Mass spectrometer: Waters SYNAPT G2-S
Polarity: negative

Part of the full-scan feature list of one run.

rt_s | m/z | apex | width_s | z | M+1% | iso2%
753 | 266.936 | 2.5e2 | 40 | - | - | -
757 | 758.813 | 4.4e2 | 76 | - | - | -
757 | 134.061 | 3.6e2 | 85 | - | - | -
757 | 394.888 | 3.1e2 | 20 | - | - | -
757 | 512.919 | 2.8e2 | 33 | - | - | -
757 | 812.687 | 2.2e2 | 43 | - | - | -
761 | 324.889 | 5.4e2 | 60 | - | - | -
761 | 338.866 | 4.8e2 | 16 | - | - | -
761 | 237.945 | 4.4e2 | 68 | - | - | -
761 | 491.358 | 4.3e2 | 144 | - | - | -
761 | 307.193 | 4.1e2 | 57 | - | - | -
761 | 599.089 | 3.4e2 | 41 | - | - | -
761 | 754.729 | 3.2e2 | 63 | - | - | -
761 | 658.736 | 3.1e2 | 41 | - | - | -
761 | 263.961 | 2.4e2 | 40 | - | - | -
761 | 845.758 | 2.1e2 | 28 | - | - | -
761 | 800.836 | 1.8e2 | 32 | - | - | -
761 | 349.012 | 1.5e2 | 36 | - | - | -
766 | 279.163 | 1.5e3 | 28 | - | - | -
766 | 474.840 | 7.7e2 | 161 | - | - | -
766 | 121.030 | 5.5e2 | 60 | - | - | -
766 | 712.745 | 5.2e2 | 72 | - | - | -
766 | 392.876 | 5.1e2 | 45 | - | - | -
766 | 395.126 | 4.5e2 | 32 | - | - | -
766 | 531.104 | 4.3e2 | 28 | - | - | -
766 | 805.739 | 4.1e2 | 57 | - | - | -
766 | 726.723 | 3.7e2 | 125 | - | - | -
766 | 684.742 | 3.2e2 | 153 | - | - | -
766 | 341.004 | 2.8e2 | 36 | - | - | -
766 | 714.750 | 2.5e2 | 40 | - | - | -
766 | 327.127 | 1.8e2 | 69 | - | - | -
766 | 753.738 | 1.5e2 | 36 | - | - | -
769 | 584.803 | 9.7e2 | 144 | - | - | -
769 | 780.734 | 5.0e2 | 156 | - | - | -
769 | 628.787 | 4.7e2 | 63 | - | - | -
769 | 395.128 | 4.6e2 | 45 | - | - | -
769 | 476.838 | 4.2e2 | 68 | - | - | -
769 | 389.196 | 3.5e2 | 41 | - | - | -
769 | 447.140 | 3.3e2 | 48 | - | - | -
769 | 735.063 | 2.5e2 | 36 | - | - | -
